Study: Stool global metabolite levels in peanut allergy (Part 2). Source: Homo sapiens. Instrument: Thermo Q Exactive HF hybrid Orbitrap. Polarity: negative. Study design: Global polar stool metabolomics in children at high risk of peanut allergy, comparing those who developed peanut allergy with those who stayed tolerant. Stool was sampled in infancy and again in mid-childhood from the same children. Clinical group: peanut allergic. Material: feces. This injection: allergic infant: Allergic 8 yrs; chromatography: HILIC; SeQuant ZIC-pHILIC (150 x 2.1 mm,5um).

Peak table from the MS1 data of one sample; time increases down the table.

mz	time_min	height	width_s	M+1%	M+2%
134.9604	15.98	5.8e4	44	-	-
116.9277	15.98	4.6e4	22	-	-
91.0389	16.02	5.7e4	53	-	-
93.0178	16.02	3.5e4	47	-	-
89.0081	16.04	5.8e4	14	-	-
101.0234	16.04	4.8e4	51	-	-
307.1510	16.04	4.3e4	49	-	-
94.9626	16.04	3.9e4	8	-	-
105.9350	16.06	4.1e4	19	-	-
98.0237	16.13	3.5e4	57	-	-
122.9668	16.19	1.2e5	53	-	-
116.9277	16.19	4.7e4	22	-	-
115.0755	16.21	8.8e4	12	-	-
94.9964	16.23	3.5e4	14	-	-
89.0386	16.25	5.9e4	14	-	-
111.0191	16.27	4.5e4	17	-	-
96.9763	16.27	3.5e4	15	-	-
162.9595	16.32	7.0e4	86	-	-
197.0087	16.34	6.8e4	18	-	-
115.0756	16.36	9.1e4	13	-	-
96.9764	16.36	3.4e4	8	-	-
122.9667	16.40	1.3e5	55	-	-
89.0084	16.40	5.6e4	33	-	-
89.0079	16.47	5.4e4	9	-	-
89.0382	16.47	5.2e4	19	-	-
91.0389	16.47	5.0e4	52	-	-
76.9689	16.51	4.7e4	168	-	-
129.0550	16.53	4.4e4	70	7	-
105.9351	16.55	3.8e4	19	-	-
98.9658	16.55	3.7e4	58	-	-
94.9631	16.58	3.6e4	10	-	-
111.0191	16.62	4.9e4	38	-	-
96.9763	16.64	3.7e4	22	-	-
75.0076	16.64	3.3e4	21	-	-
171.1386	16.66	4.0e4	7	-	-
89.0080	16.73	6.0e4	18	-	-
228.9315	16.75	7.8e4	233	-	-
203.1396	16.75	4.1e4	20	-	-
247.9117	16.75	3.8e4	82	-	-
101.0234	16.79	5.1e4	16	-	-
115.0755	16.87	9.6e4	38	-	-
129.0550	16.91	4.0e4	11	-	-
143.1071	16.93	1.7e5	318	-	-
188.9388	16.93	1.6e5	232	-	-
171.1384	16.93	5.6e4	28	-	-
294.9034	16.93	3.5e4	224	-	-
116.9276	16.95	1.4e5	35	-	-
116.0708	16.95	1.4e5	129	-	-
89.0082	16.95	6.0e4	11	-	-
312.9015	16.95	4.3e4	114	14	-
94.9627	16.95	3.6e4	6	-	-
89.0382	16.97	5.4e4	15	-	-
96.9763	17.00	3.4e4	10	-	-
98.9658	17.02	4.0e4	37	-	-
94.9919	17.04	3.4e4	9	-	-
89.0386	17.08	6.0e4	15	-	-
111.0191	17.08	4.4e4	29	-	-
95.9791	17.10	8.0e4	272	-	-
94.9963	17.10	3.4e4	9	-	-
165.0550	17.10	3.4e4	31	-	-
94.9631	17.17	3.8e4	13	-	-
93.0003	17.19	5.7e4	254	-	-
89.0078	17.21	5.7e4	14	-	-
96.9763	17.23	3.4e4	13	-	-
89.0382	17.25	4.6e4	5	-	-
105.9350	17.25	4.2e4	54	-	-
94.9626	17.25	3.5e4	12	-	-
98.9658	17.27	3.8e4	20	-	-
209.0088	17.32	3.6e4	14	-	-
94.9919	17.32	3.3e4	29	-	-
89.0382	17.38	5.5e4	6	-	-
94.9958	17.38	3.3e4	18	-	-
91.0389	17.40	5.0e4	19	-	-
89.0085	17.42	5.8e4	13	-	-
98.9658	17.42	5.1e4	16	-	-
94.9964	17.42	3.3e4	17	-	-
76.9902	17.44	4.5e4	147	-	-
129.0549	17.44	4.1e4	24	-	-
121.0286	17.46	1.3e5	58	7	-
94.9627	17.48	3.9e4	9	-	-
96.9763	17.48	3.6e4	13	-	-
89.0081	17.51	6.4e4	18	-	-
176.0711	17.51	4.1e4	85	7	-
129.0550	17.55	4.8e4	27	-	-
246.1206	17.57	1.2e5	21	-	-
98.9658	17.57	4.7e4	37	-	-
128.0345	17.57	3.5e4	10	-	-
183.1247	17.59	1.2e5	23	-	-
91.0389	17.61	5.6e4	47	-	-
94.9631	17.63	3.8e4	18	-	-
101.0234	17.67	5.6e4	87	-	-
105.9350	17.69	3.7e4	32	-	-
165.0550	17.73	3.9e4	31	-	-
98.9659	17.76	4.2e4	10	-	-
89.0083	17.78	6.5e4	23	-	-
89.0389	17.80	5.3e4	7	-	-
134.9604	17.89	7.6e4	94	-	-
94.9918	17.93	4.7e4	40	-	-
76.9902	17.93	4.1e4	28	-	-
171.1384	18.00	4.6e4	26	-	-
98.0237	18.00	3.6e4	55	-	-
115.0392	18.00	3.3e4	14	-	-
128.0345	18.06	3.6e4	21	-	-
96.9763	18.08	4.0e4	10	-	-
244.1664	18.08	3.7e4	26	-	-
89.0080	18.10	6.3e4	18	-	-
94.9627	18.13	3.8e4	8	-	-
89.0396	18.13	3.7e4	10	-	-
98.9658	18.19	4.1e4	39	-	-
96.9763	18.19	3.5e4	11	-	-
89.0385	18.21	6.5e4	19	-	-
94.9964	18.21	3.4e4	17	-	-
75.0075	18.21	3.3e4	17	-	-
101.0234	18.23	4.8e4	23	-	-
89.0078	18.23	4.6e4	6	-	-
131.0818	18.23	3.9e4	8	-	-
89.0382	18.27	6.0e4	6	-	-
94.9960	18.32	3.3e4	28	-	-
121.0286	18.34	1.4e5	47	-	-
96.9763	18.36	4.2e4	13	-	-
98.0237	18.36	4.2e4	27	-	-
93.0178	18.38	3.7e4	25	-	-
129.0549	18.42	4.3e4	9	5	-
75.9934	18.42	3.8e4	204	-	-
87.0077	18.45	6.9e4	54	-	-
122.9667	18.51	1.3e5	88	-	-
94.9626	18.51	3.7e4	17	-	-
129.0549	18.55	4.8e4	34	-	-
89.0082	18.58	6.5e4	6	-	-
89.0385	18.58	5.9e4	9	-	-
128.0346	18.58	4.4e4	31	-	-
194.9053	18.60	3.9e4	145	-	-
94.9918	18.64	5.0e4	44	-	-
101.0233	18.68	5.0e4	17	-	-
180.9576	18.70	1.4e5	230	-	-
222.9145	18.70	7.4e4	231	-	-
111.0191	18.70	5.0e4	40	-	-
156.9425	18.72	1.5e5	215	-	-
112.9365	18.72	4.1e4	6	-	-
75.0076	18.72	3.7e4	37	-	-
76.9902	18.77	4.2e4	46	-	-
112.9364	18.77	3.9e4	5	-	-
140.9648	18.79	2.1e5	224	-	-
89.0383	18.79	6.2e4	6	-	-
247.9116	18.79	3.8e4	76	19	-
246.9296	18.81	8.5e4	90	14	-
128.0346	18.81	3.4e4	11	-	-
94.9632	18.83	3.5e4	33	-	-
122.9667	18.89	1.2e5	32	-	-
162.9595	18.91	8.7e4	152	-	-
96.9764	18.98	3.9e4	37	-	-
89.0383	19.02	6.9e4	15	-	-
128.0345	19.02	3.3e4	10	-	-
89.0079	19.09	6.8e4	14	-	-
115.0391	19.09	4.0e4	19	-	-
94.9626	19.09	3.5e4	7	-	-
121.0286	19.11	1.4e5	37	-	-
166.0537	19.11	8.1e4	38	-	-
98.0238	19.11	4.1e4	21	-	-
87.0077	19.13	7.2e4	177	-	-
94.9919	19.13	6.2e4	32	-	-
101.0234	19.13	5.7e4	24	-	-
75.0076	19.15	4.9e4	29	-	-
96.9590	19.15	4.5e4	48	-	-
357.0268	19.15	3.8e4	35	-	-
89.0385	19.17	7.8e4	10	-	-
91.0388	19.17	6.4e4	10	-	-
105.9350	19.17	4.9e4	16	-	-
269.0604	19.17	3.5e4	34	-	-
243.0811	19.19	4.1e4	32	-	-
94.9631	19.19	3.8e4	7	-	-
128.0344	19.19	3.7e4	6	-	-
94.9965	19.19	3.4e4	14	-	-
203.0883	19.23	1.6e5	26	-	-
145.0664	19.23	1.1e5	10	-	-
98.9658	19.23	5.0e4	63	-	-
230.0755	19.25	1.2e5	25	-	-
92.0205	19.25	7.0e4	233	6	19
101.0234	19.25	6.7e4	14	-	-
93.0003	19.25	6.1e4	59	-	-
165.0551	19.25	4.3e4	40	-	-
115.0392	19.25	3.7e4	11	-	-
169.0976	19.25	3.7e4	26	-	-
96.9764	19.25	3.7e4	5	-	-
121.0286	19.27	1.8e5	11	-	-
251.0622	19.27	8.8e4	25	-	-
128.0345	19.27	5.0e4	23	-	-
331.1835	19.27	4.4e4	15	23	-
146.0946	19.27	4.2e4	15	-	-
117.0184	19.27	3.3e4	25	-	-
313.1856	19.29	1.3e5	22	14	-
153.1118	19.29	1.2e5	17	-	-
219.0660	19.29	8.0e4	22	-	-
93.0178	19.29	4.3e4	31	-	-
145.0654	19.31	1.2e5	10	-	-
174.9854	19.31	6.2e4	144	-	-
176.0711	19.31	5.5e4	69	-	-
319.0631	19.31	5.2e4	21	-	-
285.0381	19.31	4.2e4	34	-	-
98.0237	19.31	3.9e4	49	-	-
89.0081	19.33	7.5e4	20	-	-
156.9424	19.33	6.8e4	15	-	-
94.9625	19.33	3.6e4	15	-	-
166.0537	19.35	9.0e4	393	-	-
129.0548	19.35	5.3e4	20	-	-
145.1285	19.37	1.0e5	15	-	-
89.0383	19.37	7.6e4	12	-	-
291.0549	19.37	5.9e4	30	-	-
94.9961	19.37	3.7e4	35	-	-
116.0708	19.39	1.4e5	194	-	-
93.0179	19.39	4.4e4	47	-	-
88.0393	19.42	1.0e5	116	-	-
171.1384	19.42	7.1e4	50	-	-
111.0190	19.42	5.5e4	29	-	-
96.9763	19.42	4.7e4	11	-	-
309.0530	19.42	4.0e4	41	-	-
91.0365	19.42	3.3e4	36	-	-
121.0286	19.44	1.6e5	24	-	-
91.0388	19.44	5.7e4	15	-	-
94.9632	19.44	3.7e4	9	-	-
94.9964	19.44	3.7e4	8	-	-
89.0083	19.46	7.3e4	10	-	-
96.9590	19.46	4.2e4	72	-	-
76.9689	19.48	4.5e4	93	-	-
98.0237	19.52	3.5e4	7	-	-
94.9919	19.54	6.8e4	23	-	-
111.0191	19.54	5.1e4	58	-	-
94.9627	19.54	4.0e4	18	-	-
143.1071	19.56	1.9e5	231	-	-
172.9574	19.56	1.5e5	113	-	-
115.0755	19.56	1.2e5	244	-	-
89.0080	19.56	6.9e4	11	-	-
89.0383	19.58	6.5e4	15	-	-
75.0076	19.60	4.3e4	10	-	-
105.9351	19.60	3.9e4	11	-	-
91.0388	19.62	6.7e4	28	-	-
89.0084	19.64	6.6e4	14	-	-
94.9633	19.67	3.7e4	13	-	-
93.0003	19.71	5.9e4	68	-	-
96.9763	19.71	3.9e4	9	-	-
162.9595	19.73	9.1e4	44	-	-
105.9350	19.73	4.6e4	28	-	-
89.0386	19.75	6.8e4	6	-	-
98.9658	19.77	4.1e4	18	-	-
94.9959	19.77	3.4e4	12	-	-
122.9667	19.79	1.2e5	73	-	-
96.9763	19.79	3.8e4	6	-	-
76.9902	19.81	4.6e4	96	-	-
116.9276	19.83	9.2e4	47	-	-
89.0383	19.83	6.9e4	8	-	-
76.9689	19.83	4.4e4	59	-	-
89.0391	19.88	6.3e4	7	-	-
88.0394	19.90	8.7e4	55	-	-
89.0384	19.92	6.3e4	7	-	-
89.0081	19.97	6.8e4	8	-	-
90.0267	19.99	1.3e5	283	-	-
115.0392	19.99	3.3e4	10	-	-
91.0388	20.01	5.4e4	27	-	-
101.0234	20.01	4.3e4	9	-	-
94.9919	20.07	7.6e4	43	-	-
89.0383	20.07	6.7e4	5	-	-
105.9349	20.09	3.9e4	16	-	-
96.9763	20.09	3.4e4	22	-	-
94.9632	20.11	3.4e4	22	-	-
176.0711	20.18	4.0e4	46	-	-
128.0346	20.20	3.9e4	25	-	-
75.0076	20.22	3.3e4	25	-	-
93.0177	20.24	3.5e4	6	-	-
89.0385	20.26	7.2e4	33	-	-
101.0233	20.26	4.9e4	22	-	-
92.0205	20.28	6.7e4	42	-	-
94.9961	20.28	3.3e4	22	-	-
121.0286	20.30	1.6e5	82	-	-
115.0392	20.30	3.8e4	16	-	-
95.9791	20.39	7.4e4	434	-	-
89.0078	20.39	6.5e4	15	-	-
128.0345	20.39	3.6e4	19	-	-
98.9658	20.41	4.9e4	42	-	-
105.9350	20.41	3.6e4	27	-	-
101.0234	20.49	4.9e4	31	-	-
89.0389	20.52	5.5e4	6	-	-
91.0390	20.56	4.3e4	11	-	-
98.9658	20.60	4.1e4	36	-	-
122.9668	20.69	1.3e5	31	-	-
129.0549	20.71	5.3e4	175	-	-
96.9764	20.71	3.4e4	15	-	-
116.9277	20.73	7.3e4	61	-	-
111.0191	20.73	4.5e4	24	-	-
128.0345	20.73	3.3e4	20	-	-
105.9351	20.75	4.4e4	27	-	-
134.9603	20.77	8.3e4	174	-	-
89.0384	20.77	7.0e4	21	-	-
89.0086	20.81	5.8e4	8	-	-
128.0346	20.84	3.6e4	25	-	-
111.0191	20.88	4.9e4	15	-	-
129.0551	20.90	4.3e4	8	-	-
96.9591	20.99	4.5e4	74	-	-
75.0075	21.01	3.6e4	5	-	-
162.9595	21.08	1.0e5	85	-	-
88.0394	21.08	8.9e4	24	-	-
89.0080	21.08	7.3e4	25	-	-
75.0076	21.08	3.9e4	6	-	-
111.0191	21.10	4.2e4	17	-	-
91.0389	21.12	6.2e4	30	-	-
89.0388	21.14	6.4e4	6	-	-
105.9350	21.19	4.3e4	29	-	-
98.9658	21.23	3.6e4	23	-	-
101.0234	21.25	4.7e4	39	-	-
89.0384	21.27	7.3e4	14	-	-
122.9667	21.30	1.3e5	29	-	-
88.0394	21.32	8.8e4	137	-	-
93.0178	21.32	3.8e4	43	-	-
75.0076	21.34	3.7e4	21	-	-
89.0387	21.38	7.2e4	9	-	-
105.9350	21.38	4.5e4	13	-	-
116.9277	21.38	4.2e4	14	-	-
143.1071	21.40	1.4e5	76	-	-
92.0205	21.40	6.6e4	61	-	-
111.0191	21.42	4.5e4	9	-	-
128.0346	21.45	3.4e4	13	-	-
180.9576	21.47	1.6e5	337	-	-
145.0976	21.47	4.9e4	34	-	-
156.9425	21.49	1.9e5	254	-	-
246.9296	21.49	1.0e5	440	-	-
174.9854	21.53	4.8e4	96	-	-
98.9658	21.53	4.0e4	23	-	-
91.0388	21.55	6.6e4	38	-	-
101.0233	21.60	4.8e4	27	-	-
94.9632	21.62	3.5e4	18	-	-
87.0077	21.66	5.6e4	31	-	-
105.9350	21.68	3.7e4	29	-	-
128.0346	21.68	3.4e4	20	-	-
206.9368	21.73	4.0e4	310	-	-
94.9918	21.79	1.8e5	107	-	-
176.0711	21.79	4.1e4	48	-	-
75.0076	21.79	3.3e4	25	-	-
121.0286	21.81	1.3e5	91	5	-
176.0712	21.81	3.3e4	48	-	-
122.9667	21.84	1.2e5	14	-	-
89.0081	21.84	7.2e4	17	-	-
98.9658	21.84	4.8e4	21	-	-
101.0234	21.84	4.8e4	12	-	-
145.0975	21.84	3.8e4	35	-	-
94.9627	21.84	3.4e4	14	-	-
116.9277	21.86	4.8e4	24	-	-
96.9764	21.86	3.5e4	18	-	-
89.0086	21.88	6.6e4	7	-	-
89.0389	21.88	5.4e4	7	-	-
280.8976	21.88	4.2e4	131	-	-
89.0383	21.99	7.5e4	9	-	-
92.0205	21.99	6.5e4	77	-	-
96.9590	21.99	4.1e4	55	-	-
96.9763	21.99	3.9e4	12	-	-
129.0551	22.01	5.1e4	8	-	-
116.9276	22.01	4.4e4	18	-	-
93.0178	22.01	4.1e4	42	-	-
89.0085	22.03	6.8e4	8	-	-
111.0191	22.03	4.6e4	46	-	-
94.9632	22.03	3.7e4	13	-	-
89.0384	22.06	7.3e4	13	-	-
98.0237	22.08	3.7e4	52	-	-
122.9667	22.10	9.9e4	5	-	-
89.0085	22.10	6.9e4	12	-	-
98.9658	22.10	4.3e4	38	-	-
89.0082	22.18	7.4e4	10	-	-
122.9667	22.21	1.2e5	30	-	-
91.0388	22.21	5.8e4	18	-	-
75.0076	22.23	4.1e4	16	-	-
96.9764	22.23	3.7e4	10	-	-
116.0708	22.25	1.1e5	13	-	-
111.0191	22.29	4.3e4	22	-	-
94.9632	22.29	3.4e4	25	-	-
116.9277	22.34	3.9e4	16	-	-
105.9350	22.34	3.9e4	14	-	-
87.0077	22.40	6.6e4	136	-	-
94.9626	22.45	3.6e4	12	-	-
91.0388	22.47	5.8e4	32	-	-
89.0382	22.47	5.4e4	6	-	-
105.9350	22.47	3.7e4	13	-	-
98.9658	22.49	5.0e4	13	-	-
116.9276	22.49	4.0e4	8	-	-
96.9763	22.49	3.5e4	8	-	-
75.0076	22.49	3.3e4	16	-	-
101.0234	22.60	4.6e4	56	-	-
116.9276	22.60	4.0e4	13	-	-
128.0346	22.60	3.5e4	23	-	-
111.0191	22.62	3.9e4	10	-	-
93.0003	22.66	7.3e4	146	-	-
89.0080	22.68	7.2e4	12	-	-
98.9658	22.70	4.6e4	48	-	-
89.0382	22.75	6.7e4	9	-	-
98.0237	22.75	3.7e4	14	-	-
122.9667	22.77	1.2e5	55	-	-
89.0391	22.77	3.6e4	9	-	-
89.0385	22.79	8.0e4	53	-	-
105.9350	22.79	4.6e4	23	-	-
111.0191	22.81	4.3e4	18	-	-
94.9626	22.88	3.3e4	10	-	-
96.9591	22.90	3.8e4	69	-	-
101.0234	22.97	5.1e4	29	-	-
